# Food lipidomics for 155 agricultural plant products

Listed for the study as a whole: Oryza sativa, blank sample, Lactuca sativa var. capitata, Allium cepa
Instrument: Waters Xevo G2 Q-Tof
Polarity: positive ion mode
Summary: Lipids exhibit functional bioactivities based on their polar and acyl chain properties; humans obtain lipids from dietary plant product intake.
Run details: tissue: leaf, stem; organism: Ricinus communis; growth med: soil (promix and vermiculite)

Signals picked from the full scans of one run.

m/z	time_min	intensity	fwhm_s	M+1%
996.9453	11.36	3.2e2	3	-
690.5105	11.36	6.1e2	5	-
207.1605	11.36	5.3e2	1	-
147.9332	11.37	1.4e3	8	-
1034.9567	11.37	3.0e2	2	-
718.5358	11.37	3.6e2	2	-
155.1171	11.37	2.9e2	3	-
183.1466	11.37	2.8e2	2	-
871.5780	11.38	5.7e2	3	-
1245.0523	11.38	4.7e2	3	-
338.3392	11.38	4.2e2	2	-
716.5040	11.38	3.1e2	2	-
543.4866	11.38	1.0e3	5	-
263.1946	11.38	5.8e2	1	-
536.4338	11.38	4.7e2	3	-
1088.9752	11.38	3.1e2	2	-
392.2882	11.39	5.1e2	6	-
139.1243	11.39	4.8e2	3	-
1008.9198	11.39	4.3e2	1	-
392.2812	11.39	3.4e2	2	-
207.1582	11.39	3.1e2	2	-
543.4909	11.39	1.2e3	4	-
758.5656	11.39	5.0e2	2	-
714.4859	11.39	4.6e2	3	-
1087.9657	11.39	4.4e2	1	-
871.5638	11.40	6.0e2	2	-
142.1222	11.40	3.1e2	3	-
429.3787	11.41	4.2e2	2	-
1028.9210	11.41	4.2e2	2	-
1195.0809	11.41	3.4e2	1	-
575.5038	11.41	3.3e2	1	-
544.4851	11.42	8.5e2	3	-
125.1079	11.42	6.7e2	4	-
128.1087	11.42	5.7e2	1	-
171.1538	11.42	5.6e2	2	-
199.1706	11.42	3.7e2	6	-
151.1239	11.42	4.3e2	3	-
158.1521	11.42	2.9e2	3	-
712.4902	11.42	3.1e2	3	-
209.0804	11.43	3.5e2	2	-
155.1179	11.43	3.0e2	2	-
822.7328	11.43	2.9e2	2	-
690.4909	11.43	4.7e2	2	38
1008.9556	11.43	2.9e2	2	-
871.5714	11.44	9.6e2	3	-
338.3501	11.44	3.2e2	3	-
129.1040	11.45	4.8e2	8	-
429.3716	11.45	3.8e2	2	-
1028.9583	11.46	3.2e2	2	-
1195.1021	11.46	4.9e2	4	-
695.4579	11.46	4.0e2	1	-
413.2610	11.46	3.1e2	2	-
954.9031	11.46	7.8e2	2	-
139.1267	11.46	4.2e2	2	-
544.4943	11.46	4.1e2	4	-
301.2263	11.46	3.5e2	3	-
876.7981	11.46	3.0e2	3	-
1197.1304	11.46	2.8e2	4	-
1023.9477	11.47	3.6e2	2	-
690.5008	11.47	3.8e2	2	-
871.5579	11.48	7.0e2	3	-
427.3753	11.48	5.0e2	8	-
167.0393	11.48	4.2e2	1	-
1195.1206	11.48	3.7e2	3	-
170.1309	11.48	1.5e3	13	-
301.2162	11.49	5.0e2	5	-
137.1115	11.49	3.3e2	2	-
1024.9644	11.49	9.2e2	2	-
190.9586	11.49	8.3e2	7	-
338.3478	11.49	2.9e2	2	-
544.4795	11.49	6.1e2	3	-
932.9159	11.49	5.9e2	2	-
279.1547	11.50	5.2e2	5	-
536.4363	11.50	4.1e2	2	-
1196.1070	11.50	3.4e2	4	-
1024.9464	11.50	7.9e2	3	-
1023.9648	11.50	6.4e2	3	-
872.5679	11.50	5.6e2	2	-
199.1712	11.50	5.3e2	1	-
338.3406	11.51	8.7e2	1	-
111.0912	11.51	4.1e2	3	-
139.1215	11.51	3.0e2	3	-
169.1351	11.51	1.1e3	11	-
758.5797	11.51	3.0e2	2	-
237.1812	11.51	3.0e2	2	-
171.1502	11.52	4.4e2	6	-
217.1123	11.52	2.8e2	2	-
118.0884	11.52	3.9e2	2	-
997.9701	11.52	3.4e2	3	-
996.9442	11.53	6.4e2	4	-
1073.7985	11.53	5.7e2	3	-
758.5656	11.53	2.8e2	4	-
955.9136	11.53	1.4e3	4	-
125.1074	11.53	7.3e2	3	-
128.1107	11.53	4.6e2	5	-
871.5716	11.53	9.6e2	7	-
932.9042	11.53	5.9e2	5	-
1024.9597	11.54	1.1e3	4	-
543.4820	11.54	1.1e3	2	-
995.9273	11.54	4.2e2	2	-
